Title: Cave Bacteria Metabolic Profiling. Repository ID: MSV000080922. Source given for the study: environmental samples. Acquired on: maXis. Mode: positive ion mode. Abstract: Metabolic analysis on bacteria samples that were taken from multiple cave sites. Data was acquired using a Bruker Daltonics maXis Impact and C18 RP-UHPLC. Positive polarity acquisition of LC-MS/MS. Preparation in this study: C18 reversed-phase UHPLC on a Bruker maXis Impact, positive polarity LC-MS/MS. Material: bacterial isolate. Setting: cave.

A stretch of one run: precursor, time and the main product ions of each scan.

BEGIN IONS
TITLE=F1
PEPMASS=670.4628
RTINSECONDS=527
670.4625 100
668.7840 3
668.2689 4
613.3382 3
608.4413 3
563.3815 4
530.3509 3
505.3392 3
499.3076 3
421.2594 6
389.2498 5
379.2109 4
361.2240 5
343.1965 6
331.2078 3
315.2050 3
297.1916 4
236.0666 3
184.8916 3
157.0987 3
101.0966 4
96.0486 3
END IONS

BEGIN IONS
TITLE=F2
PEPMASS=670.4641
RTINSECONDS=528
670.4634 100
623.4628 3
563.3840 3
436.2975 3
422.2589 3
421.2789 4
421.2491 2
409.2803 3
390.2618 4
389.2667 4
388.2487 2
371.2495 4
361.2195 3
343.2033 4
283.1516 3
277.1661 3
260.1667 3
247.1026 2
245.2655 2
224.8898 3
173.1012 2
117.0933 3
END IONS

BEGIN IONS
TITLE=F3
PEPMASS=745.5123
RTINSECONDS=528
745.5107 18
743.4670 5
573.4956 6
552.5141 6
551.5117 20
475.2567 5
195.0059 100
176.9966 4
172.0984 5
137.1266 5
109.1044 6
END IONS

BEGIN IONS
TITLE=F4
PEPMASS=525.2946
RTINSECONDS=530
525.2947 100
523.4774 14
523.3719 7
523.2861 6
522.3581 6
301.1384 9
286.1563 7
265.1314 12
264.1254 25
252.8736 7
236.1290 8
218.1196 14
193.1419 7
190.1232 10
168.1006 7
166.1296 6
163.1175 21
150.0915 7
121.1071 6
107.0898 10
107.0489 7
87.8766 7
END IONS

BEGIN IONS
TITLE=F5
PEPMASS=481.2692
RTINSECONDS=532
481.2676 100
479.3189 7
478.3273 6
405.8396 7
401.8489 8
389.2065 7
333.2756 7
323.0956 7
316.2020 7
254.0985 11
253.1063 8
251.0454 7
242.8551 7
237.0846 8
218.0236 6
182.0214 8
181.0491 9
174.9391 7
172.0928 7
158.0892 9
96.0914 7
95.0886 7
END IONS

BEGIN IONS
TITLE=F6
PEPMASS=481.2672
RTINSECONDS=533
481.2657 100
461.4366 5
434.2933 5
407.8282 4
383.8250 4
359.2940 4
345.0520 5
335.1180 4
333.1957 5
306.2906 5
295.1397 5
256.2977 5
225.1039 5
221.0927 5
215.1829 5
193.0919 5
186.1097 5
172.0969 8
162.1312 5
124.0715 5
117.0701 5
116.0714 10
END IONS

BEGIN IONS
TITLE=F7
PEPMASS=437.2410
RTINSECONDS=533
437.2415 100
435.2756 5
401.3508 7
372.0236 5
341.3143 5
319.1167 6
307.9662 5
257.2406 5
242.2820 6
235.2120 5
213.1030 5
199.0942 6
196.0560 6
187.1172 5
185.9010 7
184.8898 8
172.0980 5
168.1003 5
167.0735 5
161.1350 7
161.0446 6
124.0826 6
END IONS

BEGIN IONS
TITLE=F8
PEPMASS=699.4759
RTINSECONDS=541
699.4755 100
643.4233 5
622.4282 3
563.3870 6
524.4742 4
506.3480 3
505.3415 4
471.2623 4
446.2889 3
389.2466 9
350.2003 3
349.2413 3
254.0960 3
233.1686 5
215.1527 3
194.9981 4
184.8876 5
175.1336 4
165.0713 3
157.1020 3
152.1535 3
85.0917 4
END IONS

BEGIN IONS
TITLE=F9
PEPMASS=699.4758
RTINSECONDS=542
699.4782 100
677.3788 3
621.5110 2
563.3910 3
524.4708 4
506.3390 3
447.2946 4
419.2841 2
390.2609 2
389.2481 4
368.1805 3
363.1326 2
331.2102 2
319.2166 2
299.2593 2
286.8193 2
195.0062 4
175.1384 3
157.1276 3
151.0643 2
148.9875 3
117.0913 4
END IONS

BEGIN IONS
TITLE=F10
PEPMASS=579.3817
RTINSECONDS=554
579.3828 100
577.3705 44
576.9813 12
567.8691 12
561.3839 11
543.0037 12
488.2481 15
467.2566 26
465.2456 25
442.2308 11
411.1002 12
407.2081 11
376.2743 12
356.1418 12
336.1180 13
305.1633 11
219.0694 11
169.1147 14
119.0836 14
101.0590 11
97.0961 12
97.0432 14
END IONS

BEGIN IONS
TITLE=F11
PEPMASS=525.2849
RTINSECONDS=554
525.2845 100
523.4631 10
522.5898 11
460.3542 6
457.1568 7
445.4344 6
387.2484 6
367.8125 7
363.2822 7
337.8074 7
301.2520 6
301.1348 6
264.1302 10
190.9048 7
185.0698 6
184.8849 19
165.1700 6
165.0602 8
153.1547 6
153.0588 7
121.0614 7
90.9709 6
END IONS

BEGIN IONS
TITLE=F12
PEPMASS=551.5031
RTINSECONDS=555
551.5010 100
549.4080 18
549.3415 18
548.3850 19
517.7726 17
489.3372 18
377.1923 28
273.9872 20
266.1246 20
239.0515 33
192.0769 17
183.0674 24
151.1526 25
137.0596 19
123.1161 45
115.0405 19
109.1015 25
95.0866 29
93.0705 16
81.0711 19
71.0878 19
57.9588 20
END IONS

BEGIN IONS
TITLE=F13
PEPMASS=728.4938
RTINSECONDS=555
728.4968 100
680.4492 4
678.2353 4
622.4417 4
612.3106 5
568.7703 4
537.4816 8
505.3277 4
407.2287 4
401.2060 3
329.2010 4
320.3778 4
274.0530 4
268.1259 4
247.0923 7
215.1712 5
195.0033 39
186.1221 3
184.8878 4
176.9942 5
175.1326 5
137.1325 4
END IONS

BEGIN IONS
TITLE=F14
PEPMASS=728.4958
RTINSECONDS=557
728.4950 100
679.4587 4
621.4501 3
603.4214 2
574.4886 2
563.3671 4
537.4868 8
505.3387 4
496.9099 2
475.2397 3
447.2926 3
389.2465 4
315.1976 3
313.1892 2
306.1722 2
273.1852 2
208.9165 2
195.0033 31
186.1211 2
184.8837 2
179.0704 3
172.0954 3
END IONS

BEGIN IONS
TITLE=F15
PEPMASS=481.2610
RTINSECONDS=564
481.2612 100
462.4308 5
443.2946 4
407.2013 5
401.2146 6
386.2114 5
383.0819 4
368.3742 7
284.8158 6
274.9756 4
273.6949 5
228.1235 5
197.0820 4
184.9703 4
174.0914 6
172.0959 13
162.0432 4
161.1385 4
155.0737 5
149.0648 5
126.0395 6
97.0631 4
END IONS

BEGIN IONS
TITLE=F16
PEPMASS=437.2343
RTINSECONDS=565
437.2338 100
435.2274 6
410.6869 6
395.1818 6
389.2688 6
356.2183 6
344.1442 6
335.1398 6
277.2882 7
247.2055 6
226.0539 6
186.1186 6
185.1219 6
184.8856 13
179.0706 6
177.0150 5
172.0977 5
139.1257 8
121.1012 6
107.0857 6
93.0650 5
91.9408 6
END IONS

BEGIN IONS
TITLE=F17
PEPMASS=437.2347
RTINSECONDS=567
437.2358 100
435.2815 10
414.4055 8
396.2970 7
346.7896 10
295.1331 9
267.1084 7
261.0907 8
252.9739 7
252.8889 10
211.1407 7
205.0831 7
201.0536 6
186.8923 9
184.8907 11
163.1536 7
156.0645 6
153.1234 7
150.0325 7
133.1055 8
133.0000 7
121.1083 7
END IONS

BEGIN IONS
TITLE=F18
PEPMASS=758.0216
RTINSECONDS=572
758.0167 100
755.5174 7
742.7128 7
729.4513 8
699.3701 7
621.4203 7
592.3832 6
586.9913 6
563.3711 6
544.1409 7
506.1248 6
505.3365 11
429.2778 7
415.3080 8
393.3028 7
389.2704 9
351.2568 7
315.1588 7
307.1956 7
215.1496 8
206.1389 7
99.0808 7
END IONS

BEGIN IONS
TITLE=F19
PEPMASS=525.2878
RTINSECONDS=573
525.2875 100
523.4706 14
523.2756 11
522.5884 10
409.3421 10
324.2109 10
308.3289 8
264.1248 10
239.7920 10
237.1429 8
235.1329 8
233.2257 8
231.1690 7
191.0290 8
181.1432 11
172.0985 8
164.9228 9
137.1001 8
119.0839 8
111.1155 9
107.0856 8
91.0547 10
END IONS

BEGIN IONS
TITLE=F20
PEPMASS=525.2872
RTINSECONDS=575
525.2878 100
523.2751 6
522.5921 8
481.2814 8
479.2834 6
359.2565 6
309.8078 5
293.0675 5
289.0590 5
284.8297 6
257.9782 6
254.1072 6
240.2729 5
223.1263 6
212.2399 6
197.1299 6
191.1428 6
158.9661 5
137.1330 5
135.1199 6
121.1064 6
82.8892 7
END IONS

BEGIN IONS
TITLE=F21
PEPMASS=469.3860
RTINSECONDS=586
469.3855 100
466.5371 5
453.3293 3
440.0037 3
403.9716 3
347.1418 3
327.2216 3
311.2896 3
304.9706 3
289.1808 3
286.8093 3
284.8164 3
236.9935 3
227.1823 3
202.1065 3
198.9678 3
198.0940 3
191.1806 3
172.0974 4
149.1355 3
129.0909 3
109.1050 3
END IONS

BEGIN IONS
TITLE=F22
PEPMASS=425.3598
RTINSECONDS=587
425.3603 100
407.1178 5
399.3581 5
387.8820 6
387.3028 6
379.2666 7
377.2794 5
360.1990 5
359.2715 5
292.3227 6
256.9511 7
209.1585 5
193.0513 7
191.0238 5
172.0966 6
158.1001 6
142.0815 5
131.0865 6
98.9841 7
97.0648 6
95.0856 6
87.0464 8
END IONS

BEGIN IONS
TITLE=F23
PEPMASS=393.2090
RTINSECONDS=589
393.2095 100
391.1947 18
375.3159 9
349.2393 13
348.3160 9
270.1776 10
257.0271 10
226.0646 17
211.1404 10
188.0896 9
175.1526 11
158.0855 9
150.0323 30
149.0215 36
146.1042 9
145.0417 9
140.1190 9
138.1168 9
137.1350 8
123.1258 12
107.9637 10
93.0706 16
END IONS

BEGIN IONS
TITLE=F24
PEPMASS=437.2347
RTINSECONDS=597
437.2360 100
435.2193 7
434.2758 8
390.2770 6
375.3604 6
363.3554 8
295.2968 7
290.9982 7
267.1075 8
238.1849 6
187.1150 11
186.1098 6
172.0971 13
165.1655 6
163.1560 6
163.0646 6
156.1761 6
139.1162 8
135.1196 8
135.0804 7
87.0500 6
79.0596 8
END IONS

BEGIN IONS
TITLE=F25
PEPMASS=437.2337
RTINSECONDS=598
437.2336 100
376.2200 6
344.0404 6
333.7143 6
299.2654 6
270.2494 6
268.1197 9
266.1444 6
238.1418 6
209.1405 7
186.1104 6
172.0950 7
169.1643 6
166.0863 6
165.2062 7
161.1360 7
151.1470 7
135.1162 8
127.1197 7
123.1143 6
105.0690 8
95.0835 7
END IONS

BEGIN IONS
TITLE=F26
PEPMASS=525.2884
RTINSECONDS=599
525.2895 100
523.4639 9
523.2732 15
522.5850 7
478.2862 8
475.4690 8
423.1833 7
413.4382 11
334.3210 8
279.1877 8
263.0693 7
209.1060 8
195.1139 8
190.8983 22
184.8864 8
179.1794 8
165.0912 8
163.1534 7
152.0869 8
111.1155 7
95.0857 9
81.0694 8
END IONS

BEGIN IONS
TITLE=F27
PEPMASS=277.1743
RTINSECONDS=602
275.2461 10
274.2675 9
249.0904 10
248.1000 10
236.1186 10
224.1688 12
196.0537 10
191.1417 13
173.0936 13
172.0941 16
165.1268 11
158.0819 9
150.0265 19
149.0512 14
149.0241 100
130.0873 20
121.0727 12
112.0794 17
107.0733 12
88.0488 11
87.0466 11
79.8871 10
END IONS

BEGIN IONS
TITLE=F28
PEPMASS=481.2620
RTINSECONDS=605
481.2627 100
479.2443 20
479.2174 6
463.3854 6
463.1929 7
437.2975 5
433.4008 7
400.1212 6
391.3623 7
381.2707 6
315.1982 6
313.1660 5
287.1594 6
282.1823 6
268.8239 6
234.0739 5
223.0604 6
182.0463 8
172.0926 8
158.0951 8
123.0803 6
97.1044 7
END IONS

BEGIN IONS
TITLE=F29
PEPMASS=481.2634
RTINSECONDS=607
481.2627 100
479.2468 10
478.0095 6
445.4159 6
424.0233 6
418.3486 8
417.3369 6
406.4085 6
402.3751 6
389.2654 6
378.8643 5
363.9818 6
350.2041 5
316.1590 6
281.8620 6
215.1779 7
173.1253 5
172.0978 10
149.1331 6
123.0517 5
120.0798 5
98.9861 7
END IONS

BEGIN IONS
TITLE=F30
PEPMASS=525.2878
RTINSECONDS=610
525.2871 100
486.0074 7
477.8211 7
453.3619 8
441.8012 8
426.0997 6
390.2178 7
381.1339 7
357.0435 7
275.2425 6
275.0711 6
208.9049 8
195.9839 7
192.1404 7
190.9017 9
187.1094 7
184.0737 7
146.0176 7
119.0795 7
107.0917 6
95.0854 8
80.9459 8
END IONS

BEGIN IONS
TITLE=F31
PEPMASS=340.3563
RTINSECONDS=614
340.3575 100
321.1191 11
285.3038 11
282.2555 11
258.8407 11
224.1749 10
213.8645 11
211.0858 10
187.1777 12
177.1446 11
153.0742 15
149.1292 10
143.1189 10
141.1259 11
137.0654 12
135.1174 11
130.1295 25
124.1167 13
107.0860 10
102.0952 23
100.0747 11
95.0836 12
END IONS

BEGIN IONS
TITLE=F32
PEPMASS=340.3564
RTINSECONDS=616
340.3558 100
338.3269 14
301.1534 11
281.0646 14
277.1923 10
270.2858 11
264.1252 12
257.3048 13
211.1667 11
170.0967 11
158.0775 20
139.1140 11
137.0607 11
130.1250 11
129.0682 11
128.1102 10
116.1073 18
110.1059 11
107.0878 14
95.0888 15
88.0750 13
86.0588 10
END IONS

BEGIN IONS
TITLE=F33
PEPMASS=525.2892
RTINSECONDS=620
525.2883 100
523.4210 8
521.4164 9
509.2966 8
434.2290 8
431.3856 8
401.4104 11
379.2162 10
367.0978 8
359.2262 8
353.2533 12
345.1297 8
329.0470 11
275.0772 10
254.0985 9
222.1972 10
217.0948 12
190.9011 20
190.8755 11
173.0833 8
171.0807 9
151.1497 9
END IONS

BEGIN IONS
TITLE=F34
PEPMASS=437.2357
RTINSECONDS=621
437.2353 100
435.3257 10
399.1828 8
393.2127 8
367.2435 7
355.2433 8
353.9781 8
336.1593 8
273.1363 8
268.1141 9
228.0366 9
227.0860 8
200.1216 8
172.0978 11
167.1385 7
156.9522 8
131.0904 9
112.0752 9
105.0711 8
101.0608 7
81.0730 7
80.8691 9
END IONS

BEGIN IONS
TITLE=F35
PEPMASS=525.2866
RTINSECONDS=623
525.2870 100
523.5794 10
520.6407 10
439.2817 11
369.0728 13
363.1130 11
357.2354 11
318.1336 11
265.2211 12
257.1164 12
253.0464 12
247.1022 11
198.1355 11
186.1153 10
172.0946 10
163.1509 10
149.0964 11
109.0965 12
106.0637 12
90.9769 11
81.0712 15
77.0400 13
END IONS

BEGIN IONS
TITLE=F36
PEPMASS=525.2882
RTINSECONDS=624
525.2885 100
523.3879 13
457.3661 12
457.3321 9
435.2825 9
423.2527 12
411.3632 9
350.1955 10
327.9546 9
309.1320 11
309.0027 9
287.1552 11
267.0693 10
265.1173 9
217.0884 15
190.9018 9
186.1128 13
163.0021 12
157.0915 12
153.0542 8
123.1153 10
111.1155 10
END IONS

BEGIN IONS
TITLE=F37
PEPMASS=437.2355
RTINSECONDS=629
437.2351 100
435.3268 13
435.2988 14
371.1839 12
356.2293 14
333.2499 12
303.1181 13
301.1807 14
269.0615 13
268.1135 20
267.1119 12
247.9779 13
234.1435 14
203.0653 15
198.8834 14
194.0659 14
193.1062 14
186.1143 14
183.1689 12
135.1289 13
120.0926 14
72.9961 12
END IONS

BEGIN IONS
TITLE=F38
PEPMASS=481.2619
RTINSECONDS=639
481.2591 100
479.3104 9
479.2544 11
461.4365 15
451.5355 8
315.1764 9
292.0808 8
266.1607 8
247.2333 8
235.1238 9
203.1388 10
186.1137 12
172.0942 24
164.0560 8
148.9895 9
135.1173 9
135.0018 10
123.0867 8
114.0918 9
112.0815 9
101.0587 10
96.0922 9
END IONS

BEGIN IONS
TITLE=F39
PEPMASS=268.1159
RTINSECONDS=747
249.1227 8
226.1382 11
224.0803 8
223.1202 10
208.0878 8
206.1139 11
186.1144 46
183.1059 11
179.1192 8
173.1046 9
172.0999 19
168.1454 9
165.1073 9
135.0901 10
126.9701 13
123.0364 10
112.0747 11
101.0598 100
98.9843 17
87.0464 24
75.0279 8
62.9834 7
END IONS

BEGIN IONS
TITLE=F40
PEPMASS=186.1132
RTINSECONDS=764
159.0641 9
130.9406 9
128.9622 16
127.9732 15
126.9707 55
126.0885 9
118.9680 45
118.0001 11
117.9791 22
116.9710 100
112.9485 8
112.0756 11
104.9268 10
102.9590 10
102.9368 8
101.9652 12
101.0597 37
100.9566 23
99.9688 25
98.9602 38
86.9427 10
77.0979 8
END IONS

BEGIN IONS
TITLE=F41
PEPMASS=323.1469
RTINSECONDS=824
323.1459 100
308.0320 31
279.0921 14
278.0193 40
260.9946 20
260.0133 12
255.0630 13
254.0982 15
251.1259 43
230.8754 15
218.8882 14
217.0862 13
192.8663 19
190.8866 15
173.0965 18
172.0971 53
126.9721 16
116.9754 14
115.9683 16
113.0561 21
90.9771 13
87.0451 19
END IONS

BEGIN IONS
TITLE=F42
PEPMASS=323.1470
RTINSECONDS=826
323.1451 100
308.0313 20
280.1491 12
279.1320 12
278.0252 22
254.1071 12
254.0154 13
251.1284 23
248.0034 18
243.8917 11
238.8727 11
234.1257 11
228.8954 24
217.0159 11
198.0408 11
194.0857 13
186.1149 14
174.8584 12
172.0967 56
161.9626 12
147.0431 11
87.0455 26
END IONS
